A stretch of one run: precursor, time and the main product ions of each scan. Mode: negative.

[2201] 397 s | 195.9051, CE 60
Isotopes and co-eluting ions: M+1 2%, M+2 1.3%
<peaks>
- 160.8411 ... 157
- 103.9188 ... 1000
- 61.9869 ... 184
</peaks>

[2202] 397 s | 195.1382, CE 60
<peaks>
- 160.8410 ... 198
- 103.9188 ... 1000
- 61.9869 ... 165
</peaks>

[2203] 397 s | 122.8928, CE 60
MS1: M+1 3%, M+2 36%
<peaks>
- 77.2499 ... 898
- 65.7952 ... 862
- 52.3317 ... 1000
</peaks>

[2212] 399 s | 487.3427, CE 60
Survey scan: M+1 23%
<peaks>
- 324.4996 ... 626
- 149.4220 ... 617
- 119.5615 ... 552
- 114.6284 ... 622
- 92.3399 ... 705
- 90.6523 ... 530
- 76.7341 ... 498
- 62.7077 ... 639
- 61.9868 ... 1000
- 53.2097 ... 490
- 50.8287 ... 456
</peaks>

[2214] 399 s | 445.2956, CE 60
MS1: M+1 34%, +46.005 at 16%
<peaks>
- 333.7908 ... 875
- 317.7386 ... 850
- 166.8893 ... 1000
- 106.9457 ... 752
- 71.0488 ... 865
</peaks>

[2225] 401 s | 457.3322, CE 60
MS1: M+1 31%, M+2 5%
<peaks>
- 457.3304 ... 1000
- 455.0311 ... 170
- 438.8523 ... 145
- 376.9088 ... 143
- 368.7495 ... 133
- 233.2834 ... 158
- 83.0488 ... 198
</peaks>

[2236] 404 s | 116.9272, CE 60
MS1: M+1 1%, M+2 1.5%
<peaks>
- 116.9272 ... 167
- 100.9243 ... 128
- 99.9243 ... 1000
</peaks>

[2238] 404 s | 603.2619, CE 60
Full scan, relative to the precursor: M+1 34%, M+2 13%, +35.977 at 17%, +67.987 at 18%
<peaks>
- 398.0865 ... 597
- 276.0994 ... 588
- 125.1160 ... 585
- 67.0076 ... 430
- 61.9868 ... 1000
</peaks>

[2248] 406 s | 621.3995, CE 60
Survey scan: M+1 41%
<peaks>
- 604.8839 ... 741
- 544.1473 ... 757
- 534.9223 ... 738
- 521.2223 ... 1000
- 419.1006 ... 799
- 84.9025 ... 699
- 73.8874 ... 634
- 61.9867 ... 674
</peaks>

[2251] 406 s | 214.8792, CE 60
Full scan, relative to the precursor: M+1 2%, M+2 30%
<peaks>
- 144.0078 ... 94
- 122.8928 ... 1000
- 61.9869 ... 588
</peaks>

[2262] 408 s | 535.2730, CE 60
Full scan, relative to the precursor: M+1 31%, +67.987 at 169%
<peaks>
- 224.8650 ... 145
- 158.1420 ... 127
- 96.9586 ... 852
- 95.9507 ... 301
- 79.9558 ... 1000
- 61.9867 ... 145
- 50.0075 ... 110
</peaks>

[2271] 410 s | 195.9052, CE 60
<peaks>
- 160.8411 ... 172
- 103.9187 ... 1000
- 61.9869 ... 211
</peaks>

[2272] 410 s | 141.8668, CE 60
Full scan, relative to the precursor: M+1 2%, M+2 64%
<peaks>
- 130.1756 ... 257
- 129.7796 ... 243
- 92.3451 ... 1000
- 68.3041 ... 220
- 61.7176 ... 205
</peaks>

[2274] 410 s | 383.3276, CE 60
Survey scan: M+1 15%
<peaks>
- 179.2043 ... 720
- 152.8429 ... 798
- 79.9558 ... 1000
- 62.9066 ... 676
- 53.9686 ... 630
- 53.9249 ... 672
</peaks>

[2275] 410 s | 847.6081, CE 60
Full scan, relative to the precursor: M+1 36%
<peaks>
- 783.8500 ... 956
- 618.0326 ... 814
- 556.2040 ... 1000
- 543.2426 ... 860
- 430.8977 ... 821
- 152.8581 ... 768
- 151.9883 ... 812
</peaks>

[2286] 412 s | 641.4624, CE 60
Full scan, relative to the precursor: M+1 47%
<peaks>
- 627.4829 ... 541
- 549.8830 ... 497
- 349.2526 ... 415
- 264.8867 ... 428
- 66.9270 ... 333
- 61.9868 ... 1000
</peaks>

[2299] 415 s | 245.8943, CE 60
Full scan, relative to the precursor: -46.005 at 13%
<peaks>
- 189.4107 ... 39
- 186.1982 ... 33
- 168.4785 ... 34
- 92.3407 ... 45
- 61.9869 ... 1000
</peaks>

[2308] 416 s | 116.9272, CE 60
<peaks>
- 116.9272 ... 138
- 100.9244 ... 106
- 99.9243 ... 1000
</peaks>

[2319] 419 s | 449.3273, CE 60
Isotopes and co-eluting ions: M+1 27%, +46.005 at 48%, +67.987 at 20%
<peaks>
- 231.5827 ... 653
- 162.2957 ... 537
- 154.6005 ... 585
- 100.4473 ... 631
- 96.8937 ... 596
- 92.3443 ... 659
- 78.9574 ... 1000
</peaks>

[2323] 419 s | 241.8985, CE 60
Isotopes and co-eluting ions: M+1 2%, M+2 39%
<peaks>
- 103.9188 ... 1000
- 61.9869 ... 209
</peaks>

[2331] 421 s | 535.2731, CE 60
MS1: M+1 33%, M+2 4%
<peaks>
- 535.2722 ... 76
- 163.0060 ... 110
- 96.9586 ... 386
- 95.9508 ... 362
- 83.0487 ... 250
- 80.9636 ... 51
- 79.9558 ... 1000
</peaks>

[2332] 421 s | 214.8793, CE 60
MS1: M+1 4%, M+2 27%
<peaks>
- 144.0078 ... 75
- 122.8928 ... 1000
- 61.9869 ... 596
</peaks>

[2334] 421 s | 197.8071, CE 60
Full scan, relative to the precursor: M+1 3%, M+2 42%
<peaks>
- 162.8379 ... 1000
- 160.8409 ... 325
- 103.9183 ... 38
- 61.9867 ... 155
</peaks>

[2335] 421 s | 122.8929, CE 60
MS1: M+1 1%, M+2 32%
<peaks>
- 80.1636 ... 914
- 77.4170 ... 1000
- 52.2490 ... 897
</peaks>

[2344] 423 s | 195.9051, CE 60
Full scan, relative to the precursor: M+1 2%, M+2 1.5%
<peaks>
- 160.8409 ... 156
- 103.9187 ... 1000
- 61.9869 ... 192
</peaks>

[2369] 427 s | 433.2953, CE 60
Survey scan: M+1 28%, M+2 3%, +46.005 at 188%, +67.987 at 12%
<peaks>
- 433.2941 ... 1000
- 351.1174 ... 466
- 229.2267 ... 536
- 208.2335 ... 455
- 204.8203 ... 474
- 178.8702 ... 456
- 78.9575 ... 551
- 58.8994 ... 385
</peaks>

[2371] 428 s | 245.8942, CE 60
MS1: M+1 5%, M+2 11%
<peaks>
- 92.3430 ... 40
- 61.9869 ... 1000
</peaks>

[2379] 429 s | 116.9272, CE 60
<peaks>
- 116.9271 ... 158
- 100.9244 ... 114
- 99.9243 ... 1000
</peaks>

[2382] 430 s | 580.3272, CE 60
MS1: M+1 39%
<peaks>
- 475.0945 ... 35
- 443.0399 ... 33
- 177.2083 ... 33
- 162.0556 ... 39
- 146.0598 ... 205
- 144.0443 ... 684
- 131.0361 ... 150
- 116.0491 ... 1000
- 96.9585 ... 34
- 61.9868 ... 73
- 57.0755 ... 31
</peaks>

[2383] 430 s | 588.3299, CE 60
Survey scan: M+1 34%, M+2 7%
<peaks>
- 529.1879 ... 230
- 501.9243 ... 223
- 350.2146 ... 238
- 343.8308 ... 231
- 152.1478 ... 218
- 141.8515 ... 194
- 78.9573 ... 1000
</peaks>

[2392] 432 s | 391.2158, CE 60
<peaks>
- 345.2790 ... 344
- 343.2631 ... 394
- 327.2693 ... 70
- 325.2548 ... 64
- 294.2993 ... 52
- 275.2838 ... 51
- 259.7445 ... 48
- 123.0804 ... 65
- 80.9636 ... 1000
- 71.0487 ... 56
- 69.0330 ... 579
- 57.0329 ... 225
- 54.9727 ... 41
- 51.0102 ... 38
</peaks>

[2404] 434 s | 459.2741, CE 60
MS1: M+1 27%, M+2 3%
<peaks>
- 404.0117 ... 473
- 391.2851 ... 1000
- 343.2598 ... 690
- 312.3621 ... 460
- 242.9751 ... 547
- 109.0642 ... 460
- 94.0320 ... 423
- 87.0708 ... 415
- 69.0330 ... 955
- 57.0329 ... 493
</peaks>

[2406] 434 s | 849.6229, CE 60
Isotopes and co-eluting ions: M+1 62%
<peaks>
- 538.5552 ... 250
- 457.3321 ... 1000
- 391.2853 ... 577
- 353.7907 ... 248
</peaks>

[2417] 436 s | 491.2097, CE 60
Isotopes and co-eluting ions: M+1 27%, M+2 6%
<peaks>
- 116.9271 ... 1000
- 115.9193 ... 327
- 100.9320 ... 88
- 100.9246 ... 51
- 99.9244 ... 999
- 78.9576 ... 79
- 61.9867 ... 65
</peaks>

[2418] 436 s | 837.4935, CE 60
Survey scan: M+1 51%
<peaks>
- 682.8108 ... 141
- 521.3188 ... 135
- 521.1326 ... 162
- 445.2030 ... 238
- 251.9177 ... 125
- 190.0743 ... 117
- 156.8932 ... 133
- 123.9455 ... 163
- 106.9425 ... 131
- 103.9186 ... 945
- 87.9239 ... 1000
- 74.9522 ... 701
</peaks>

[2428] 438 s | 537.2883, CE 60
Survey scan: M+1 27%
<peaks>
- 96.9586 ... 1000
- 95.9509 ... 56
- 83.0484 ... 34
- 80.9636 ... 35
- 79.9560 ... 188
</peaks>

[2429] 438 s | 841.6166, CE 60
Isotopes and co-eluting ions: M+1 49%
<peaks>
- 777.5812 ... 1000
- 617.7833 ... 876
- 288.8528 ... 819
- 274.8694 ... 865
- 253.9859 ... 879
- 250.8240 ... 953
- 223.9796 ... 954
- 78.9332 ... 895
- 78.0965 ... 779
</peaks>

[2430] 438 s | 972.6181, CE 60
<peaks>
- 725.5841 ... 63
- 618.1160 ... 63
- 376.7838 ... 59
- 222.1166 ... 52
- 195.9894 ... 51
- 146.0599 ... 214
- 145.9815 ... 57
- 144.0443 ... 602
- 131.0365 ... 95
- 116.0490 ... 1000
- 87.0932 ... 45
</peaks>

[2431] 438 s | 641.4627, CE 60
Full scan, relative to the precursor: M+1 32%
<peaks>
- 585.0411 ... 977
- 377.0834 ... 925
- 264.1390 ... 877
- 176.1274 ... 802
- 67.8901 ... 1000
</peaks>

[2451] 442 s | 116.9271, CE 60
<peaks>
- 116.9271 ... 151
- 100.9244 ... 108
- 99.9243 ... 1000
</peaks>

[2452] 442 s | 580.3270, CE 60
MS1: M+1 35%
<peaks>
- 509.8188 ... 126
- 321.1808 ... 142
- 300.8619 ... 132
- 220.8385 ... 154
- 144.0445 ... 995
- 116.0491 ... 1000
- 73.0442 ... 116
- 61.9868 ... 725
</peaks>

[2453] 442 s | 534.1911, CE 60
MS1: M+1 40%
<peaks>
- 192.1945 ... 193
- 112.9579 ... 188
- 79.9558 ... 272
- 77.0437 ... 199
- 61.9868 ... 1000
</peaks>

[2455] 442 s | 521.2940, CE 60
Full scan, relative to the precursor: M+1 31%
<peaks>
- 151.0057 ... 150
- 141.0613 ... 74
- 132.1427 ... 72
- 127.1002 ... 71
- 96.9587 ... 1000
- 95.9507 ... 101
- 79.9557 ... 673
- 63.0173 ... 69
</peaks>

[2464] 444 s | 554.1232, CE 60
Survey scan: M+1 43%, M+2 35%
<peaks>
- 460.2421 ... 195
- 398.3203 ... 180
- 281.1957 ... 187
- 162.8378 ... 1000
- 141.8853 ... 235
- 94.0430 ... 185
- 61.9867 ... 921
</peaks>

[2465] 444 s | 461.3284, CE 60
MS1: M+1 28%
<peaks>
- 340.3647 ... 984
- 99.9251 ... 871
- 70.9170 ... 828
- 64.9563 ... 1000
</peaks>

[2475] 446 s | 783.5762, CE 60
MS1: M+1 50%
<peaks>
- 663.2708 ... 808
- 649.7251 ... 903
- 521.2203 ... 877
- 391.2850 ... 1000
- 323.8173 ... 803
- 322.0095 ... 752
- 231.7623 ... 863
- 178.0900 ... 805
- 87.0858 ... 663
- 69.0329 ... 902
</peaks>

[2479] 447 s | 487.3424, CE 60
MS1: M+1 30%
<peaks>
- 440.4816 ... 714
- 131.0325 ... 622
- 71.9504 ... 595
- 61.9867 ... 1000
</peaks>

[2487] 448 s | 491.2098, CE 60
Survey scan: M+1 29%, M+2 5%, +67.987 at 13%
<peaks>
- 448.2841 ... 914
- 340.7201 ... 850
- 326.9641 ... 827
- 121.8587 ... 874
- 104.1115 ... 700
- 103.9186 ... 943
- 87.9238 ... 1000
- 58.9755 ... 699
- 54.0769 ... 604
</peaks>

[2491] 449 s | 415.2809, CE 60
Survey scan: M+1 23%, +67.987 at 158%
<peaks>
- 99.0547 ... 396
- 87.0596 ... 160
- 87.0547 ... 1000
- 77.0153 ... 143
- 74.0236 ... 172
</peaks>

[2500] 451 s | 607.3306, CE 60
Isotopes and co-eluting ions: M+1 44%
<peaks>
- 302.6875 ... 73
- 259.2850 ... 68
- 250.9235 ... 65
- 176.0119 ... 67
- 103.9183 ... 72
- 96.9587 ... 1000
- 95.9506 ... 79
- 79.9561 ... 69
- 61.9867 ... 156
</peaks>

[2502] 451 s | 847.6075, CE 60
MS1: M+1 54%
<peaks>
- 544.9301 ... 997
- 405.4556 ... 919
- 343.8515 ... 865
- 268.1836 ... 972
- 230.2123 ... 828
- 195.9601 ... 1000
- 186.7780 ... 825
- 124.0792 ... 920
</peaks>

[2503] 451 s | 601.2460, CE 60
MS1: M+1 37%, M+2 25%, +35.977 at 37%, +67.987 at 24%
<peaks>
- 522.3619 ... 893
- 140.1811 ... 865
- 120.8452 ... 849
- 115.9183 ... 1000
- 109.0891 ... 650
- 84.8639 ... 824
- 61.9869 ... 829
</peaks>

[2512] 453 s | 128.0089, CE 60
<peaks>
- 125.4107 ... 268
- 121.0754 ... 310
- 116.7843 ... 276
- 92.3455 ... 742
- 92.3395 ... 1000
- 89.2947 ... 248
- 60.5831 ... 221
- 53.3572 ... 247
</peaks>

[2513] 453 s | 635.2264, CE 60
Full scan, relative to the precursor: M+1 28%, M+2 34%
<peaks>
- 337.7374 ... 79
- 104.9268 ... 1000
- 87.9239 ... 232
- 61.9869 ... 104
</peaks>

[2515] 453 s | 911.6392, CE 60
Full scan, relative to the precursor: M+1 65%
<peaks>
- 520.6898 ... 797
- 502.8712 ... 1000
- 252.1841 ... 725
- 222.7564 ... 833
- 156.0530 ... 691
</peaks>

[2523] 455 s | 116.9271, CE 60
<peaks>
- 116.9271 ... 138
- 100.9244 ... 120
- 99.9243 ... 1000
</peaks>

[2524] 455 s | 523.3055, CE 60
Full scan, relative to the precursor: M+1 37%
<peaks>
- 523.3091 ... 66
- 521.2065 ... 60
- 290.3157 ... 46
- 207.9039 ... 43
- 146.1777 ... 38
- 106.1459 ... 39
- 96.9587 ... 1000
- 80.9634 ... 44
- 79.9560 ... 351
- 78.9574 ... 102
- 71.9707 ... 41
</peaks>

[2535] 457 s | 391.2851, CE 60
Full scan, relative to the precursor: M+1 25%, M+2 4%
<peaks>
- 391.2844 ... 1000
- 355.2152 ... 175
- 343.2646 ... 326
- 333.0747 ... 172
- 113.0896 ... 175
- 102.9280 ... 165
- 81.9621 ... 193
- 71.0485 ... 184
- 69.0330 ... 796
</peaks>

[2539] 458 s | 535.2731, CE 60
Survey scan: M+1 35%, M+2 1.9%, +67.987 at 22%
<peaks>
- 531.2226 ... 90
- 419.9748 ... 86
- 96.9585 ... 1000
- 95.9507 ... 111
- 79.9556 ... 292
</peaks>

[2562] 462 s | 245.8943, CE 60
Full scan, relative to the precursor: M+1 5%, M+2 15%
<peaks>
- 61.9869 ... 1000
</peaks>

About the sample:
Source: Rattus norvegicus
MS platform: Thermo Q Exactive Orbitrap
Dose: 100 mg/kg body weight
Time: 2 weeks
Health: CCl4-induced liver fibrosis
Material: feces
Sample: sample source: Sily
Dataset: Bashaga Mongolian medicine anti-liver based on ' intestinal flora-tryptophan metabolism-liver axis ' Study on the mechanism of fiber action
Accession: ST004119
